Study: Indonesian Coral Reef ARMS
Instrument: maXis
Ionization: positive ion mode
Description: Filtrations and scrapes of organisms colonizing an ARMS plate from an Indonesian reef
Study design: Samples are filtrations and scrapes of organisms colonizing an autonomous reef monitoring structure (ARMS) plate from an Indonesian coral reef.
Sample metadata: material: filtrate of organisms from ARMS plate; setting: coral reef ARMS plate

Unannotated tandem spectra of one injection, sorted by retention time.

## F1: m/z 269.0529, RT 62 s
> 112.9861=14
> 118.9418=14
> 119.0851=3
> 130.9999=100
> 133.9549=26
> 136.0640=3
> 149.0140=33
> 155.0601=13
> 156.9644=16
> 162.9374=14
> 176.0146=16
> 177.0059=21
> 180.9282=8
> 180.9550=4
> 192.8773=16
> 194.9032=21
> 195.0116=18
> 204.9492=21
> 207.0947=15
> 219.9421=12
> 245.1487=3
> 258.9496=12

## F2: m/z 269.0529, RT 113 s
> 88.9182=20
> 98.9756=26
> 100.9888=31
> 104.1189=24
> 112.9888=70
> 113.0982=16
> 131.0024=100
> 132.0064=16
> 132.8561=16
> 134.9415=28
> 136.9221=39
> 158.9706=21
> 177.0086=47
> 185.0448=20
> 195.0172=20
> 197.1186=34
> 220.9913=21
> 222.9484=31
> 230.8873=27
> 234.9454=22
> 242.9040=20
> 250.9163=22

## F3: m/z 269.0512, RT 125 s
> 93.0700=36
> 98.9757=32
> 101.0588=28
> 112.9901=28
> 113.0602=26
> 114.0145=27
> 118.9223=21
> 131.0019=100
> 134.9381=23
> 136.0594=23
> 138.9135=32
> 149.0127=69
> 158.9054=35
> 167.0186=32
> 170.9578=30
> 177.0059=55
> 187.9367=24
> 197.0208=32
> 218.9427=23
> 237.9017=27
> 254.9553=15
> 266.9211=32

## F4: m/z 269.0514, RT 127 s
> 89.8817=22
> 98.0622=20
> 109.0584=19
> 112.9930=20
> 113.0285=21
> 129.0685=22
> 130.9990=100
> 132.0058=55
> 133.0444=15
> 134.9405=21
> 143.9456=26
> 149.0073=42
> 156.9770=17
> 158.8954=16
> 161.1438=16
> 167.0201=21
> 177.0089=30
> 178.0087=31
> 179.1710=19
> 231.9108=25
> 234.9577=30
> 267.0676=24

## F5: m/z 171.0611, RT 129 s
> 116.9286=100
> 116.9447=40
> 131.9493=45

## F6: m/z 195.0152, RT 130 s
> 110.0145=34
> 113.9402=35
> 113.9955=45
> 116.9619=35
> 121.1005=28
> 131.0010=100
> 138.9578=47
> 147.0763=29
> 149.0063=28
> 152.9460=31
> 153.9520=35
> 154.9290=39
> 156.9564=62
> 159.9333=37
> 165.9570=37
> 166.9893=32
> 172.9703=35
> 174.9707=45
> 174.9891=42
> 176.9755=37
> 178.0858=29
> 188.9752=36

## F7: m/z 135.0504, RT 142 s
> 116.9275=100
> 128.9488=42

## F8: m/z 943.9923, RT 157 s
> 227.9993=5
> 268.1258=20
> 282.7411=11
> 330.1750=30
> 357.2053=34
> 658.6406=27
> 664.8666=31
> 688.6940=30
> 690.7482=24
> 697.4023=40
> 722.6190=18
> 746.8198=20
> 787.5335=20
> 835.8116=14
> 836.6691=20
> 941.4515=21
> 942.1661=31
> 943.9924=100

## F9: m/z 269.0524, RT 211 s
> 100.9510=23
> 130.9988=100
> 131.0206=26
> 138.9654=25
> 142.9684=31
> 149.0088=40
> 156.9722=23
> 158.9007=23
> 162.0903=36
> 177.0053=23
> 192.9082=27
> 200.9404=18
> 209.1078=21
> 216.9304=26
> 239.1409=38

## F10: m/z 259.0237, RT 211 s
> 120.0843=32
> 130.9999=100
> 133.0331=45
> 138.9677=39
> 138.9935=24
> 149.0080=62
> 156.9738=53
> 165.0098=38
> 167.0203=32
> 167.1592=18
> 169.0844=43
> 175.0577=41
> 180.0328=42
> 184.9639=27
> 186.0048=44
> 198.9282=41
> 198.9563=24
> 220.9355=40
> 226.9579=35
> 234.9397=30
> 237.9420=25
> 252.9512=23

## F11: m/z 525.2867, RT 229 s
> 264.9996=32
> 267.9334=39
> 293.2552=22
> 295.1499=30
> 304.8504=22
> 307.1099=15
> 307.9162=22
> 316.9539=28
> 356.8477=12
> 360.9047=15
> 372.9251=24
> 374.8802=23
> 377.0684=18
> 378.0236=33
> 385.7558=27
> 390.8780=25
> 410.8651=21
> 414.8689=17
> 444.9780=29
> 481.6864=4
> 523.2085=10
> 525.2883=100

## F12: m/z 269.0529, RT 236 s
> 98.9727=31
> 100.9847=35
> 112.9880=36
> 124.9902=10
> 131.0000=100
> 149.0082=29
> 150.0135=31
> 167.0146=27
> 170.0558=28
> 177.0033=20
> 177.0934=34
> 184.1170=24
> 185.1155=31
> 186.1155=37
> 198.1278=38
> 212.1487=61
> 217.9245=27
> 226.1632=20
> 255.0598=24
> 264.1347=15

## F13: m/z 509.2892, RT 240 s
> 240.9166=13
> 256.9232=17
> 275.9449=21
> 276.8946=13
> 280.1332=14
> 282.8715=16
> 303.8574=24
> 311.9984=13
> 321.0098=12
> 329.0943=25
> 356.9305=22
> 364.8706=17
> 367.9108=25
> 369.8948=11
> 385.0212=11
> 387.1135=17
> 406.9491=12
> 412.1451=19
> 424.8359=15
> 494.1367=14
> 507.2896=21
> 509.2851=100

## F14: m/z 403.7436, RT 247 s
> 102.0638=76
> 124.0798=49
> 133.0867=79
> 135.0098=45
> 161.1639=55
> 177.1062=100
> 245.0772=38
> 253.0933=45
> 254.9713=50
> 263.1237=46
> 286.0202=58
> 286.1919=48
> 304.0552=42
> 308.9859=55
> 313.1632=45
> 315.2342=31
> 319.2649=45
> 355.1654=52
> 375.2002=46
> 383.8272=36
> 384.1275=39
> 401.2433=42

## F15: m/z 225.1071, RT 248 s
> 98.9610=9
> 101.9532=36
> 115.0423=48
> 115.9481=5
> 116.0617=43
> 120.9494=35
> 138.9606=36
> 139.9688=35
> 141.9324=34
> 156.9321=43
> 156.9711=100
> 170.9605=42
> 175.1628=22

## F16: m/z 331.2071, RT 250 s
> 131.9470=19
> 134.9404=20
> 185.1207=14
> 198.9785=24
> 208.0956=18
> 212.7961=7
> 216.7659=5
> 217.1470=17
> 223.0614=16
> 240.9445=14
> 272.0836=16
> 308.9089=12
> 328.1815=9
> 329.1738=17
> 329.2063=13
> 331.2100=100

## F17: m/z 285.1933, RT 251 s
> 113.0541=21
> 130.9972=23
> 158.0965=21
> 171.1041=23
> 172.9811=24
> 184.1107=26
> 185.1175=65
> 186.1208=34
> 193.0908=23
> 196.1116=33
> 197.1135=29
> 197.7875=26
> 198.1307=43
> 198.9284=23
> 212.1412=52
> 218.8844=24
> 225.1506=22
> 226.1611=26
> 227.1163=25
> 234.9460=26
> 240.1704=100
> 241.1861=25

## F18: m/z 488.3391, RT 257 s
> 51.9598=70
> 131.0640=59
> 133.0883=63
> 195.0733=70
> 222.9074=63
> 223.1333=98
> 243.0784=94
> 245.8854=98
> 265.1785=81
> 266.8860=80
> 292.9697=65
> 297.1441=61
> 308.0392=81
> 323.0572=80
> 332.8064=76
> 335.1125=56
> 339.2349=76
> 340.9490=56
> 380.7577=100
> 414.2863=69
> 428.2035=67
> 431.2897=59

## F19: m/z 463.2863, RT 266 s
> 107.0847=37
> 184.0933=40
> 213.1624=31
> 228.1468=30
> 234.7537=36
> 272.9778=32
> 279.0009=41
> 283.2235=34
> 293.2353=31
> 315.0792=43
> 337.2537=61
> 338.2456=32
> 347.1769=34
> 347.7222=32
> 377.4247=43
> 394.2741=37
> 411.6812=49
> 412.2857=100
> 413.2860=34
> 415.0075=41
> 463.2835=37
> 463.2910=33

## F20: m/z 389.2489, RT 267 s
> 122.0993=20
> 123.0822=22
> 127.0350=17
> 163.0675=19
> 171.1197=22
> 185.9724=15
> 188.9481=20
> 216.9364=20
> 237.0803=24
> 253.9432=17
> 270.9200=30
> 280.9706=29
> 281.2309=24
> 295.1164=19
> 303.0883=23
> 343.2719=26
> 360.1951=26
> 366.0092=18
> 373.1989=20
> 375.2203=21
> 387.1888=14
> 389.2499=100

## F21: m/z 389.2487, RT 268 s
> 140.1455=13
> 162.8994=13
> 172.0709=14
> 182.9525=14
> 218.8868=13
> 230.9630=15
> 234.1316=14
> 250.9195=19
> 256.9264=18
> 259.9340=25
> 260.9908=15
> 279.0084=16
> 279.9167=19
> 281.1301=14
> 296.9753=16
> 300.9017=13
> 320.9207=15
> 329.1232=17
> 368.2889=13
> 378.8677=14
> 387.2289=21
> 389.2510=100

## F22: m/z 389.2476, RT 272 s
> 123.0533=19
> 123.0776=17
> 125.0128=11
> 149.0161=15
> 179.0620=11
> 212.9908=23
> 232.9487=18
> 255.1178=18
> 258.9597=15
> 263.0368=16
> 276.1403=17
> 277.9060=13
> 288.9564=18
> 327.1267=12
> 331.1596=12
> 343.1719=20
> 345.7096=17
> 351.1747=19
> 367.7967=13
> 387.2338=50
> 387.3293=19
> 389.2466=100

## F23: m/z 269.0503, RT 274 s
> 98.9708=18
> 111.0460=23
> 112.9860=16
> 125.0593=9
> 130.0902=19
> 131.0018=100
> 132.0040=20
> 133.0603=25
> 133.9549=21
> 134.9426=23
> 145.0987=25
> 149.0095=58
> 151.1102=17
> 156.9668=11
> 160.9668=28
> 166.7911=17
> 175.1179=25
> 177.9979=10
> 196.1082=18
> 197.0235=19
> 198.9250=18
> 252.1251=21

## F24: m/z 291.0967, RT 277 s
> 107.0393=38
> 115.0391=59
> 131.0273=50
> 145.0654=42
> 149.0088=42
> 162.0218=44
> 168.0481=41
> 181.0115=100
> 185.9341=44
> 187.9288=43
> 191.0053=52
> 195.0314=35
> 197.9972=55
> 198.9309=37
> 200.0695=37
> 200.8642=35
> 214.9940=41
> 216.9303=44
> 220.9087=47
> 252.9606=40
> 257.2202=35
> 257.9709=44

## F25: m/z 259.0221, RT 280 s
> 86.8807=5
> 98.9772=38
> 105.0635=42
> 109.0668=35
> 112.9862=31
> 130.9993=100
> 134.0496=37
> 137.0947=24
> 138.9653=31
> 149.0064=84
> 150.0310=20
> 152.9486=33
> 156.9721=35
> 158.0437=37
> 166.9765=40
> 174.9576=6
> 177.0012=21
> 185.9260=22
> 200.9206=43
> 203.0477=36
> 216.9215=28
> 221.8890=5

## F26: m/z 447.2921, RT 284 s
> 142.0487=12
> 149.0039=12
> 171.0621=14
> 198.9674=13
> 227.1466=12
> 243.0873=10
> 260.9588=14
> 272.9414=10
> 284.9543=12
> 285.0551=13
> 290.9118=11
> 298.9062=12
> 318.9557=11
> 323.1640=15
> 335.9504=14
> 337.2211=13
> 346.9096=13
> 374.9267=11
> 386.4249=11
> 386.6519=12
> 389.2628=13
> 447.2909=100

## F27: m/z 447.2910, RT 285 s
> 132.1069=9
> 134.1023=9
> 134.9426=7
> 146.9602=9
> 148.1157=7
> 163.0186=7
> 177.0061=8
> 193.9567=9
> 214.9439=8
> 233.1183=7
> 251.1746=7
> 252.1977=9
> 282.8945=7
> 285.9120=9
> 302.1351=8
> 308.9295=9
> 315.3927=10
> 316.8968=10
> 353.0189=8
> 385.9743=8
> 445.2793=9
> 447.2891=100

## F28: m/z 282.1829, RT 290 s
> 130.9995=15
> 142.0159=17
> 144.1197=17
> 152.0142=18
> 158.9755=14
> 167.9625=16
> 169.0891=15
> 171.1024=32
> 174.9756=17
> 183.8876=16
> 183.9577=20
> 184.1098=100
> 185.1160=15
> 187.9965=15
> 188.0565=15
> 189.0733=16
> 198.1200=17
> 200.0971=14
> 212.1411=35
> 223.8674=18
> 254.1484=15
> 282.1831=14

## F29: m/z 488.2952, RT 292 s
> 107.0495=13
> 140.1431=17
> 152.0635=17
> 159.1137=13
> 177.1069=16
> 209.9804=13
> 216.1275=13
> 222.8800=13
> 227.1014=16
> 315.1845=16
> 332.8491=13
> 359.8845=15
> 385.8769=13
> 387.7088=14
> 395.2540=13
> 413.2593=21
> 414.2711=18
> 421.2538=15
> 470.2739=31
> 480.2982=14
> 485.7749=17
> 488.2963=100

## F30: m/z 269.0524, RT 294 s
> 98.9410=27
> 100.9906=26
> 111.9874=45
> 112.9901=21
> 116.9271=28
> 125.9577=38
> 127.0142=22
> 130.9974=100
> 131.1499=12
> 133.9616=45
> 135.9361=22
> 149.0083=35
> 158.0907=28
> 160.9766=32
> 167.0247=24
> 174.9807=42
> 177.0024=50
> 194.9223=25
> 198.0021=35
> 221.8586=23
> 257.0342=22
> 265.0151=27

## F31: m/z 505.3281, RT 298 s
> 171.0541=18
> 173.0068=23
> 203.0560=22
> 231.1232=18
> 246.9877=18
> 261.1064=21
> 274.9737=18
> 290.0431=23
> 342.8729=20
> 356.9341=22
> 358.8695=24
> 359.8769=21
> 360.9198=17
> 374.3947=34
> 383.9245=28
> 417.4348=20
> 430.0494=28
> 441.0902=18
> 441.7676=28
> 482.8883=20
> 489.2466=21
> 505.3333=100

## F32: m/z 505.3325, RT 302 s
> 136.0737=5
> 222.2215=4
> 263.1211=7
> 265.0942=5
> 266.1665=5
> 277.1438=5
> 313.2133=5
> 321.9420=7
> 333.9839=7
> 339.0077=4
> 351.2722=6
> 354.1280=7
> 365.3089=5
> 376.9221=7
> 383.0525=4
> 388.0235=5
> 403.8924=5
> 446.0545=6
> 456.2469=5
> 466.6920=6
> 503.3253=10
> 505.3327=100

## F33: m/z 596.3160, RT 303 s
> 250.9485=30
> 270.2522=19
> 288.1521=26
> 306.1070=39
> 350.8471=23
> 367.0609=32
> 369.1879=22
> 371.8736=22
> 374.9042=29
> 429.2379=24
> 450.8299=26
> 465.2570=24
> 468.7927=22
> 496.5034=19
> 501.1798=31
> 502.1606=27
> 504.2618=100
> 504.8134=26
> 507.2804=22
> 555.1179=24
> 593.4075=23
> 594.3475=28

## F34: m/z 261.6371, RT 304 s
> 131.0024=100
> 136.0295=25
> 137.0901=22
> 138.9677=26
> 148.1162=22
> 150.0189=27
> 166.9792=25
> 174.0874=23
> 184.9233=31
> 186.9795=25
> 195.9582=22
> 198.9227=22
> 203.1103=29
> 213.0026=26
> 214.9212=26
> 219.0903=26
> 220.0902=31
> 236.9422=27
> 238.8917=34
> 238.9563=26
> 243.2489=26
> 245.0901=27

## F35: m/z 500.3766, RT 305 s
> 97.0616=54
> 115.0775=47
> 117.0902=100
> 118.0882=88
> 140.1408=48
> 158.0911=43
> 175.1345=43
> 205.0890=63
> 233.1661=77
> 236.9725=48
> 254.1711=65
> 279.1215=53
> 280.1533=42
> 319.9339=52
> 330.9276=58
> 375.9177=64
> 382.9543=53
> 384.8964=55
> 409.1807=47
> 425.1890=49
> 436.2382=49
> 488.2832=58

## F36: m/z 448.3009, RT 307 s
> 145.0986=54
> 175.1125=59
> 199.1481=85
> 213.1629=79
> 214.1246=51
> 215.0956=49
> 224.1265=57
> 227.1409=65
> 233.1213=56
> 237.1744=55
> 239.1805=60
> 278.2007=49
> 295.2316=54
> 318.2268=67
> 321.0700=57
> 328.8628=60
> 331.9415=57
> 337.2529=100
> 339.2532=51
> 355.2098=59
> 390.0673=53
> 412.2899=53

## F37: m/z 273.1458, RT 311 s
> 107.0969=48
> 111.0776=46
> 119.0808=46
> 130.9986=50
> 133.0650=56
> 142.1222=46
> 143.9670=48
> 159.9887=48
> 167.1410=53
> 172.1232=52
> 181.0943=46
> 186.1946=50
> 188.9860=57
> 194.1123=49
> 209.1219=48
> 213.1301=48
> 213.9270=63
> 215.1456=55
> 239.1190=61
> 244.1309=100
> 253.1361=50
> 254.1267=48

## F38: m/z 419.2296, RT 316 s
> 52.0200=26
> 94.0538=32
> 131.0013=100
> 149.0085=78
> 167.0227=22
> 173.0304=22
> 252.9731=24
> 272.1888=25
> 275.1156=71
> 277.1266=30
> 285.0650=23
> 286.9297=20
> 293.1293=63
> 296.1270=22
> 305.1773=20
> 323.1531=22
> 329.1377=21
> 334.9150=22
> 337.1625=28
> 370.1017=27
> 373.1597=22
> 375.1193=22

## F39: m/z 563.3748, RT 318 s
> 133.0881=7
> 189.0874=7
> 197.0825=6
> 217.9546=7
> 254.1015=6
> 259.1198=7
> 275.1127=6
> 277.9525=8
> 279.0153=7
> 305.1323=8
> 325.8819=7
> 337.1555=7
> 351.0181=8
> 356.0553=8
> 379.9924=9
> 396.8786=7
> 398.8398=6
> 416.4844=6
> 426.0064=8
> 443.1037=8
> 504.2852=7
> 563.3777=100

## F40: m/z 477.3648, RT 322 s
> 173.1355=9
> 180.9714=10
> 193.1239=10
> 250.1759=100
> 251.1783=23
> 252.1795=9
> 279.9072=14
> 290.9698=10
> 322.0847=12
> 330.8122=10
> 333.1912=10
> 341.1689=10
> 346.4059=11
> 356.9687=10
> 362.9767=9
> 367.1903=10
> 371.2519=12
> 385.8699=9
> 387.1768=10
> 459.3127=9
> 464.9434=10
> 475.2747=26

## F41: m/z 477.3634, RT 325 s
> 121.1028=20
> 123.0356=16
> 145.0821=16
> 249.1793=13
> 250.1761=100
> 251.1796=40
> 264.1322=13
> 277.1798=17
> 303.9201=17
> 311.8932=17
> 314.0446=17
> 316.9435=24
> 319.9020=14
> 329.8966=19
> 330.9314=14
> 332.1345=16
> 338.9412=16
> 340.8860=14
> 365.1821=14
> 369.8914=19
> 382.8416=19
> 417.2158=14

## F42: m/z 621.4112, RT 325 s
> 141.0613=29
> 250.1699=28
> 289.1594=21
> 291.0306=20
> 357.1757=33
> 362.1994=22
> 377.2774=23
> 379.1935=31
> 393.1443=24
> 400.9571=22
> 437.1855=24
> 443.8329=25
> 456.8203=22
> 463.0608=29
> 472.8298=24
> 496.7465=20
> 503.9142=25
> 512.7273=24
> 521.1987=22
> 529.0206=20
> 619.4111=22
> 621.4124=100

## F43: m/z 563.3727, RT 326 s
> 115.0377=29
> 130.9955=25
> 176.9985=28
> 205.0407=27
> 240.1668=29
> 260.8464=27
> 279.8004=25
> 290.1553=26
> 338.1905=29
> 342.9397=35
> 347.1544=30
> 352.0070=31
> 353.9177=27
> 372.8486=34
> 380.8892=30
> 391.9219=25
> 403.1761=25
> 434.9010=29
> 463.3565=37
> 469.3136=46
> 561.3612=59
> 563.3756=100

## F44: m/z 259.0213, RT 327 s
> 88.0458=19
> 98.9195=24
> 99.0482=20
> 113.0572=16
> 129.0527=17
> 131.0008=100
> 152.0759=18
> 154.9364=16
> 159.0486=25
> 166.9731=36
> 167.0407=16
> 168.9697=36
> 200.9684=16
> 202.0816=20
> 203.9562=19
> 205.2458=27
> 212.9960=22
> 213.9899=18
> 218.9340=22
> 221.0329=18
> 223.0437=52
> 227.1885=17

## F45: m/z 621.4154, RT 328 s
> 115.0348=16
> 128.9487=19
> 140.1502=15
> 167.1050=15
> 271.9721=19
> 277.1333=14
> 305.2086=18
> 324.2561=12
> 375.1772=12
> 378.0702=12
> 430.8467=15
> 438.8987=22
> 450.8544=13
> 465.9604=14
> 469.8179=13
> 474.1896=17
> 482.9674=24
> 494.4069=16
> 512.1774=15
> 513.9401=15
> 618.8562=18
> 621.4144=100

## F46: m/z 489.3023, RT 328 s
> 112.9904=23
> 140.0866=23
> 185.1153=19
> 222.0875=22
> 227.2155=27
> 240.9167=18
> 270.0128=26
> 277.1383=21
> 280.1233=25
> 324.0052=22
> 331.0362=19
> 333.0092=25
> 347.1950=21
> 351.3760=25
> 352.8624=18
> 366.8695=24
> 395.8837=26
> 408.9231=25
> 418.4117=26
> 442.1278=24
> 487.4129=22
> 489.3077=100

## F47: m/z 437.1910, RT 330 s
> 115.0392=7
> 121.1028=6
> 164.9177=6
> 192.9330=7
> 193.0756=6
> 197.0798=7
> 219.1051=7
> 235.1136=7
> 271.9035=6
> 277.9028=6
> 280.9937=7
> 291.1497=7
> 294.9384=6
> 303.1171=15
> 304.1163=10
> 306.8628=6
> 310.9153=7
> 313.8826=7
> 364.4455=6
> 384.9516=6
> 435.2209=8
> 437.1922=100

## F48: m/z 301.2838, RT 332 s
> 118.0364=34
> 128.9714=24
> 129.0506=23
> 153.9496=24
> 159.1140=19
> 164.0167=29
> 165.1657=27
> 173.1301=24
> 183.1816=33
> 184.1797=19
> 189.0902=23
> 193.0215=29
> 194.8786=23
> 194.9092=25
> 207.0063=30
> 213.9098=33
> 229.1188=25
> 240.2330=100
> 241.2322=23
> 260.1301=31
> 267.0484=41
> 279.1118=31

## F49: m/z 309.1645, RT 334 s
> 115.0332=100
> 116.0339=24
> 119.0808=21
> 123.0466=43
> 136.9362=33
> 139.0380=24
> 151.1080=28
> 159.1163=24
> 164.9227=21
> 170.0899=28
> 172.0919=29
> 173.0802=23
> 179.0273=20
> 180.9685=33
> 182.9122=20
> 189.1284=29
> 190.0464=25
> 227.1046=21
> 228.8536=23
> 231.1204=24
> 234.9456=22
> 294.9108=21

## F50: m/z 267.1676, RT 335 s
> 98.9833=100
> 112.9906=21
> 128.0376=22
> 130.9994=85
> 133.9001=24
> 149.0132=60
> 149.0577=23
> 151.9413=16
> 153.0572=28
> 157.0996=20
> 161.1088=20
> 167.0257=19
> 181.0868=22
> 182.0845=21
> 183.0634=18
> 184.9452=21
> 191.0827=20
> 194.9122=24
> 211.0206=16
> 220.9476=14
> 238.8889=20
> 239.0489=17

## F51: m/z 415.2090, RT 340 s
> 57.9991=34
> 91.0552=29
> 99.0779=29
> 119.0840=100
> 129.0573=26
> 159.1139=26
> 161.1337=24
> 191.0686=26
> 193.0794=24
> 216.1073=25
> 224.0019=28
> 231.0509=24
> 232.0079=39
> 278.9481=35
> 284.1586=30
> 297.1711=30
> 302.2084=25
> 305.1601=25
> 321.1634=28
> 329.8786=25
> 331.1812=26
> 382.4483=25

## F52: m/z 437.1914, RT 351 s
> 134.1234=4
> 151.0738=4
> 152.9609=3
> 165.0430=3
> 175.1024=3
> 211.0492=3
> 213.0635=3
> 239.9016=3
> 244.0037=3
> 253.9778=3
> 270.9197=4
> 278.8924=4
> 282.9187=3
> 303.1179=14
> 311.1556=3
> 326.3779=3
> 330.8953=3
> 337.9454=4
> 339.0879=3
> 364.2061=4
> 381.1495=3
> 437.1926=100

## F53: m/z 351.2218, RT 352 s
> 113.0540=65
> 128.1432=60
> 151.1448=78
> 154.0904=65
> 167.0923=60
> 174.9050=63
> 189.9753=60
> 194.9036=68
> 197.0797=59
> 217.1942=71
> 231.9352=57
> 235.1258=60
> 241.1151=81
> 251.1248=85
> 257.1054=57
> 268.9479=59
> 289.1460=85
> 291.1938=65
> 297.2364=71
> 348.7955=82
> 349.1549=100
> 349.2391=76

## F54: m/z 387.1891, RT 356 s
> 111.0502=21
> 123.0796=21
> 130.9998=14
> 137.1037=20
> 147.1123=20
> 168.0349=19
> 175.0134=100
> 176.0161=16
> 187.1189=18
> 193.0238=15
> 199.9903=18
> 215.1454=14
> 221.0770=15
> 232.0803=15
> 237.1163=16
> 249.0909=25
> 250.0153=25
> 275.0644=36
> 289.1555=16
> 331.1248=22
> 331.2097=16
> 332.1267=14

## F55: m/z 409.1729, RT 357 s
> 109.0624=14
> 115.0325=17
> 122.0330=18
> 123.0332=17
> 164.0723=14
> 165.0553=15
> 191.0187=16
> 194.0122=18
> 232.0165=18
> 235.1527=18
> 247.0688=16
> 251.8975=18
> 291.8999=16
> 309.2234=18
> 318.1878=15
> 320.0829=16
> 323.2313=15
> 324.2555=19
> 362.2744=18
> 393.9253=20
> 407.2460=22
> 409.1750=100

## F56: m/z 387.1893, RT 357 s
> 103.1321=13
> 110.0686=14
> 135.0697=12
> 137.0361=11
> 147.1195=11
> 149.1008=12
> 175.0137=100
> 175.1415=12
> 177.9659=14
> 188.9611=15
> 226.9632=11
> 227.0448=26
> 228.1101=11
> 231.0758=22
> 240.9318=14
> 243.0781=12
> 259.1320=13
> 277.1726=12
> 282.8778=11
> 325.1737=16
> 331.1302=37
> 345.0985=11

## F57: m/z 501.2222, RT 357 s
> 108.0566=10
> 111.0795=9
> 155.0030=11
> 163.0694=10
> 241.9090=10
> 254.0692=9
> 295.1291=11
> 308.0660=9
> 317.1449=12
> 342.0659=11
> 358.2699=9
> 365.1288=9
> 376.1294=12
> 390.0242=10
> 400.8646=10
> 407.6677=11
> 409.1735=100
> 410.1759=32
> 416.1139=9
> 418.8549=9
> 424.2326=10
> 475.2035=11

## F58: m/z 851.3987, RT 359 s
> 184.0743=22
> 240.8889=20
> 251.1813=24
> 335.1919=27
> 415.2137=21
> 436.2383=27
> 437.1902=100
> 438.1979=45
> 439.2005=40
> 453.1690=22
> 455.1965=22
> 464.2649=21
> 547.0989=21
> 634.0597=21
> 642.6486=20
> 650.3661=21
> 670.7195=29
> 675.4080=30
> 689.1744=43
> 694.7083=26
> 705.2187=20
> 755.7554=23

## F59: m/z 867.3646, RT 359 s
> 153.0863=15
> 174.0504=14
> 217.1412=11
> 243.9382=11
> 259.1549=12
> 266.1576=13
> 291.2207=12
> 323.2211=11
> 379.2011=15
> 404.3076=12
> 437.2009=13
> 448.0778=20
> 453.1660=100
> 454.0761=13
> 454.1687=57
> 455.1724=12
> 525.2731=14
> 601.9506=11
> 689.1221=15
> 694.2467=15
> 731.7160=12
> 745.3951=11

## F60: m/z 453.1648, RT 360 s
> 97.0225=25
> 99.0463=20
> 119.0874=26
> 147.0498=32
> 171.1064=20
> 184.0743=21
> 217.9692=23
> 251.0837=23
> 272.8823=24
> 278.9355=20
> 280.1735=22
> 323.1390=20
> 339.8799=20
> 367.2129=24
> 376.8331=22
> 389.1451=23
> 395.2704=26
> 404.2919=21
> 435.2165=33
> 447.5306=20
> 450.2125=21
> 453.1637=100
